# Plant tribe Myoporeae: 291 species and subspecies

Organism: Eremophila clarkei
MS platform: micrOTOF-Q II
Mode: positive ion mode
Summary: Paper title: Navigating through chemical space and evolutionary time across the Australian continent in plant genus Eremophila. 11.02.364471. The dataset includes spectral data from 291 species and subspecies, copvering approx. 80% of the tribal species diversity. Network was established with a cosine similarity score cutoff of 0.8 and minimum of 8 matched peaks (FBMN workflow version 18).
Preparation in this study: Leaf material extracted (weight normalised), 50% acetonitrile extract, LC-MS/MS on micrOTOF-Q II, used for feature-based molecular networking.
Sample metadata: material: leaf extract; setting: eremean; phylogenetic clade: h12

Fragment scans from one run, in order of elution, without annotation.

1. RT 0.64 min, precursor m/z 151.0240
66.019 | 228; 67.018 | 52; 68.014 | 57
68.982 | 999; 69.984 | 146; 70.004 | 72
70.978 | 128; 82.015 | 190; 83.013 | 62
86.991 | 326; 87.994 | 64; 88.990 | 46
96.988 | 84; 100.025 | 44; 110.009 | 712
111.011 | 45; 112.004 | 88; 128.020 | 316
137.945 | 41; 146.031 | 67

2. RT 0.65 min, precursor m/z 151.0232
66.019 | 222; 67.023 | 49; 68.013 | 44
68.982 | 999; 69.983 | 155; 70.982 | 80
82.014 | 192; 83.014 | 56; 86.992 | 243
87.994 | 31; 88.992 | 50; 96.987 | 135
97.997 | 54; 110.008 | 541; 111.009 | 82
112.003 | 45; 128.021 | 223; 129.018 | 69
130.016 | 58

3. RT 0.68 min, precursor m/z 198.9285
66.020 | 111; 68.982 | 155; 82.016 | 43
84.960 | 999; 86.994 | 47; 96.954 | 45
108.960 | 76; 110.012 | 119; 111.009 | 57
112.002 | 44; 116.953 | 43; 128.018 | 43
128.946 | 48; 129.016 | 60; 130.011 | 84
142.952 | 100; 151.035 | 56

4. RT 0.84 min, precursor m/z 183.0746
53.036 | 44; 57.036 | 59; 60.082 | 46
69.034 | 999; 70.045 | 50; 81.033 | 114
83.049 | 341; 85.027 | 309; 86.031 | 52
87.042 | 102; 99.043 | 66; 101.014 | 49
103.037 | 61; 111.042 | 73; 133.044 | 43

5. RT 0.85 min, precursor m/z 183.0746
61.030 | 59; 69.033 | 999; 71.049 | 57
73.026 | 55; 83.050 | 249; 85.027 | 397
87.048 | 31; 99.043 | 63; 103.036 | 43
111.047 | 52; 171.981 | 32

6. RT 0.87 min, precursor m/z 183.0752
61.031 | 90; 69.033 | 999; 70.038 | 78
71.049 | 179; 73.028 | 79; 81.032 | 61
83.048 | 201; 85.029 | 356; 86.033 | 45
87.044 | 90; 91.055 | 74; 99.043 | 144
103.037 | 56; 111.047 | 35; 129.053 | 66
136.070 | 44

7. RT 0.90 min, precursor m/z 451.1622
95.060 | 147; 113.071 | 999; 114.076 | 72
177.058 | 156; 178.056 | 57; 451.164 | 60

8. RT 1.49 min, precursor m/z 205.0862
91.055 | 103; 115.053 | 132; 115.085 | 45
117.065 | 63; 118.065 | 999; 119.066 | 168
119.093 | 79; 123.097 | 46; 130.067 | 125
132.082 | 190; 133.086 | 83; 142.066 | 116
143.071 | 299; 144.081 | 483; 145.080 | 46
146.061 | 921; 147.065 | 80; 159.090 | 165
160.099 | 54; 170.059 | 179; 170.106 | 59
188.075 | 119; 189.059 | 43

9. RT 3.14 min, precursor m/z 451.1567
95.061 | 194; 112.970 | 46; 113.070 | 999
149.097 | 42; 177.055 | 117

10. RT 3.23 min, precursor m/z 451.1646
95.063 | 113; 113.071 | 999; 114.074 | 89
149.094 | 31; 177.052 | 174

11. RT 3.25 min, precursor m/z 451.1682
95.063 | 72; 113.071 | 999; 114.075 | 110
149.101 | 36; 177.055 | 145

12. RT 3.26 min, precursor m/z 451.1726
95.064 | 100; 113.071 | 999; 114.077 | 53
177.054 | 153

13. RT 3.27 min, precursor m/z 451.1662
95.059 | 110; 113.072 | 999; 114.072 | 120
177.054 | 106; 178.059 | 35

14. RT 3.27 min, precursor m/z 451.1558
95.059 | 117; 113.071 | 999; 114.072 | 47
177.059 | 146

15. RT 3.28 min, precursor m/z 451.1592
95.060 | 168; 113.071 | 999; 114.072 | 60
149.092 | 32; 177.052 | 120

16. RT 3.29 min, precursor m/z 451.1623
95.061 | 89; 113.072 | 999; 114.074 | 100
149.096 | 63; 177.055 | 157

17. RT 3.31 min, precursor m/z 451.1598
95.061 | 131; 113.072 | 999; 114.074 | 69
177.056 | 130; 451.165 | 48

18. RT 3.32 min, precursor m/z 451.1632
95.063 | 119; 113.071 | 999; 114.074 | 56
149.096 | 30; 177.057 | 130

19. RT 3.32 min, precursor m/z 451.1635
95.061 | 136; 113.072 | 999; 114.076 | 74
145.029 | 31; 149.099 | 43; 177.054 | 180
451.168 | 43

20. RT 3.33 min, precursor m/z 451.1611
95.060 | 171; 113.071 | 999; 114.073 | 77
177.057 | 151

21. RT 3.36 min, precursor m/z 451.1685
95.061 | 132; 113.071 | 999; 114.073 | 73
177.056 | 118

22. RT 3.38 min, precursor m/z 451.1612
95.059 | 112; 113.071 | 999; 114.073 | 83
149.093 | 31; 177.053 | 153

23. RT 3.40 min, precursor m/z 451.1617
95.061 | 122; 113.071 | 999; 114.074 | 50
177.054 | 114

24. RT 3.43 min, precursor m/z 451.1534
95.060 | 113; 113.071 | 999; 114.074 | 41
149.095 | 40; 177.054 | 103

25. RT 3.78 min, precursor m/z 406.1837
77.034 | 54; 85.025 | 55; 85.068 | 107
119.050 | 51; 121.066 | 122; 122.067 | 50
131.082 | 50; 145.106 | 48; 149.059 | 999
150.074 | 63; 163.074 | 87; 163.109 | 102
164.117 | 51; 167.106 | 92; 177.058 | 318
178.059 | 51; 179.070 | 128; 180.091 | 51
181.087 | 132; 191.068 | 194; 191.107 | 137
209.079 | 611; 209.124 | 319; 210.087 | 91
211.134 | 59; 227.125 | 329; 228.126 | 70
229.101 | 48

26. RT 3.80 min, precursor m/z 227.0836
67.052 | 87; 77.041 | 79; 81.072 | 137
85.063 | 88; 91.055 | 218; 93.069 | 395
95.089 | 80; 103.055 | 108; 105.071 | 144
107.047 | 105; 107.084 | 56; 121.064 | 999
122.067 | 89; 131.048 | 86; 131.087 | 91
133.066 | 95; 149.059 | 339; 149.093 | 192
159.046 | 55; 161.053 | 70; 180.080 | 65

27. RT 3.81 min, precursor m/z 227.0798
65.038 | 44; 67.049 | 44; 77.039 | 106
79.054 | 197; 81.034 | 53; 81.069 | 77
91.053 | 301; 93.070 | 565; 94.074 | 46
95.055 | 48; 102.055 | 59; 107.084 | 70
119.049 | 54; 121.065 | 999; 122.069 | 97
131.049 | 93; 131.086 | 104; 143.022 | 50
149.059 | 267; 150.073 | 62; 150.107 | 44
153.048 | 77; 159.042 | 105; 163.073 | 103
185.144 | 54

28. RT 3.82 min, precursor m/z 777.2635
149.063 | 80; 181.085 | 88; 191.074 | 55
209.079 | 864; 210.105 | 60; 227.094 | 999
228.094 | 155; 371.129 | 68; 389.132 | 51

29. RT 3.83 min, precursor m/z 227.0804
68.053 | 70; 71.047 | 81; 77.039 | 300
79.053 | 85; 81.036 | 61; 81.069 | 126
85.068 | 85; 91.055 | 322; 93.070 | 399
103.057 | 157; 105.065 | 145; 107.048 | 124
107.082 | 55; 108.087 | 81; 118.944 | 65
121.066 | 999; 122.068 | 164; 128.962 | 56
129.068 | 69; 131.047 | 126; 131.084 | 102
137.053 | 75; 145.099 | 51; 149.059 | 480
149.094 | 151; 150.054 | 68; 159.044 | 88
195.048 | 77

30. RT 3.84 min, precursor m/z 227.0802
71.049 | 53; 77.040 | 109; 79.054 | 148
81.032 | 50; 81.070 | 195; 85.061 | 60
91.055 | 266; 93.070 | 309; 94.072 | 51
97.061 | 58; 103.052 | 102; 105.069 | 104
107.046 | 105; 107.086 | 166; 109.064 | 62
119.080 | 85; 121.064 | 999; 122.068 | 169
131.051 | 75; 131.089 | 142; 133.104 | 49
145.127 | 49; 149.058 | 427; 149.094 | 159
159.045 | 56; 163.074 | 52; 165.097 | 74

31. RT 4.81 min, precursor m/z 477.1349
97.028 | 70; 127.038 | 43; 131.045 | 42
153.053 | 78; 163.040 | 999; 164.045 | 140
165.072 | 64; 181.043 | 43; 193.130 | 43
207.062 | 54; 269.066 | 49; 287.091 | 57
289.149 | 43; 297.076 | 202; 299.082 | 48
307.073 | 41; 315.093 | 133; 316.097 | 44
325.086 | 223

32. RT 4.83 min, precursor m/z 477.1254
81.031 | 37; 97.029 | 114; 127.041 | 41
153.057 | 43; 161.060 | 32; 163.040 | 999
164.042 | 110; 165.069 | 31; 177.052 | 36
181.053 | 65; 185.061 | 34; 297.081 | 79
315.084 | 37; 325.087 | 178; 326.081 | 46

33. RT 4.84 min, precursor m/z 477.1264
153.055 | 66; 163.039 | 999; 164.041 | 178
181.047 | 30; 189.061 | 38; 205.047 | 30
297.077 | 56; 325.096 | 124; 326.100 | 32

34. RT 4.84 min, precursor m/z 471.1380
71.027 | 48; 71.049 | 441; 85.028 | 535
97.033 | 84; 129.062 | 140; 147.065 | 48
163.041 | 999; 164.044 | 164; 181.047 | 48
273.075 | 48; 314.201 | 44; 325.092 | 184
326.090 | 51; 331.192 | 42

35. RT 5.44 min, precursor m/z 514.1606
69.087 | 61; 122.885 | 63; 137.130 | 53
145.029 | 123; 146.058 | 79; 147.039 | 165
176.072 | 919; 177.055 | 999; 178.056 | 154
227.095 | 69; 321.093 | 108; 339.095 | 67
401.172 | 59; 440.722 | 67; 449.210 | 58

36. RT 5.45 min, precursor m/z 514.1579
85.030 | 68; 109.027 | 52; 145.028 | 121
156.013 | 53; 176.072 | 661; 177.056 | 999
177.149 | 52; 178.060 | 156; 321.114 | 93
339.124 | 91

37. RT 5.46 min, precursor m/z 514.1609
86.865 | 38; 137.134 | 42; 146.051 | 66
176.071 | 868; 177.056 | 999; 178.060 | 144
195.063 | 63; 321.098 | 108; 339.097 | 96
514.161 | 72

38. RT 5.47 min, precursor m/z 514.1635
145.032 | 57; 176.071 | 887; 177.055 | 999
178.056 | 110; 237.125 | 56; 321.101 | 95
339.110 | 107; 348.697 | 58; 455.231 | 47
514.168 | 79

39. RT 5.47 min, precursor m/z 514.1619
145.022 | 89; 176.070 | 820; 177.055 | 999
178.062 | 205; 311.270 | 47; 321.096 | 140
339.096 | 133

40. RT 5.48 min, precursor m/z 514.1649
49.024 | 44; 84.076 | 44; 131.058 | 38
145.027 | 97; 163.033 | 47; 176.071 | 865
177.056 | 999; 178.060 | 130; 195.073 | 49
207.132 | 48; 321.102 | 134; 322.093 | 43
339.111 | 84; 514.162 | 77

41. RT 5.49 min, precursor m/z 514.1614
85.026 | 44; 99.044 | 50; 149.073 | 69
176.071 | 999; 177.058 | 908; 178.062 | 154
321.095 | 211; 322.081 | 57; 338.137 | 42
339.107 | 111

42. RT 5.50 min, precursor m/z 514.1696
176.071 | 906; 177.055 | 999; 178.053 | 91
195.062 | 36; 195.108 | 34; 321.094 | 172
321.189 | 34; 339.105 | 84; 339.164 | 48
514.173 | 67

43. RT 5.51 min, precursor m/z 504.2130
81.069 | 164; 82.076 | 69; 121.098 | 50
137.060 | 309; 149.098 | 482; 150.097 | 73
150.119 | 74; 161.054 | 59; 167.103 | 248
175.076 | 113; 175.142 | 66; 176.070 | 999
177.063 | 86; 199.069 | 67; 279.102 | 93
279.145 | 79; 280.084 | 54; 293.146 | 224
311.128 | 106; 329.164 | 77; 330.210 | 52
397.791 | 52; 432.086 | 48; 504.220 | 226

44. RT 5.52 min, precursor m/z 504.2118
81.072 | 132; 85.027 | 72; 93.034 | 64
121.100 | 65; 130.079 | 45; 137.061 | 224
147.078 | 46; 149.094 | 612; 150.098 | 71
151.112 | 53; 167.108 | 173; 168.114 | 52
172.047 | 43; 175.071 | 133; 176.072 | 999
177.071 | 265; 209.119 | 47; 237.078 | 57
279.096 | 52; 279.132 | 50; 281.126 | 43
293.141 | 95; 311.135 | 102; 312.124 | 105

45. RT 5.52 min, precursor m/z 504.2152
81.070 | 147; 93.057 | 41; 105.071 | 45
121.099 | 89; 122.105 | 39; 125.056 | 34
137.058 | 145; 145.063 | 44; 149.095 | 239
163.044 | 40; 166.071 | 47; 167.106 | 181
175.065 | 49; 176.072 | 999; 177.073 | 120
237.065 | 36; 286.087 | 42; 293.136 | 127
311.126 | 144; 312.170 | 35; 323.121 | 54
325.112 | 45; 329.157 | 72; 335.809 | 41
340.162 | 34; 470.225 | 36

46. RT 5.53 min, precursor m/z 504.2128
81.071 | 123; 117.087 | 32; 119.071 | 33
121.104 | 48; 137.058 | 97; 149.097 | 241
150.099 | 47; 167.106 | 175; 175.075 | 40
176.071 | 999; 177.079 | 116; 263.133 | 31
279.098 | 40; 291.095 | 32; 293.147 | 61
311.126 | 98; 329.174 | 44; 341.166 | 41
350.157 | 45; 504.215 | 182

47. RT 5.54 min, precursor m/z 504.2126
81.070 | 135; 137.056 | 144; 137.084 | 78
149.096 | 382; 150.103 | 32; 167.108 | 89
175.070 | 62; 176.071 | 999; 177.073 | 165
279.105 | 42; 293.139 | 56; 300.110 | 32
311.126 | 96; 329.162 | 114; 339.115 | 106
485.168 | 38; 504.218 | 264

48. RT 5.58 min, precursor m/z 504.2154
81.069 | 209; 121.101 | 44; 137.062 | 44
149.098 | 273; 150.100 | 37; 167.107 | 145
175.074 | 42; 176.070 | 999; 177.074 | 122
293.135 | 54; 311.145 | 94; 329.177 | 39

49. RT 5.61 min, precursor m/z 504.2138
81.070 | 152; 121.098 | 44; 137.058 | 58
139.119 | 39; 149.097 | 257; 150.100 | 43
167.109 | 110; 176.071 | 999; 177.076 | 67
293.147 | 71; 311.128 | 57; 329.154 | 46

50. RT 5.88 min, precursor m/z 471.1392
71.048 | 320; 85.028 | 374; 103.040 | 31
129.055 | 261; 147.066 | 115; 163.039 | 999
164.041 | 85; 165.045 | 30; 307.102 | 32
325.102 | 143; 326.096 | 36

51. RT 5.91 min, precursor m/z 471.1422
71.049 | 302; 83.049 | 41; 85.029 | 332
129.057 | 204; 130.059 | 31; 147.065 | 85
163.040 | 999; 164.043 | 75; 325.097 | 123
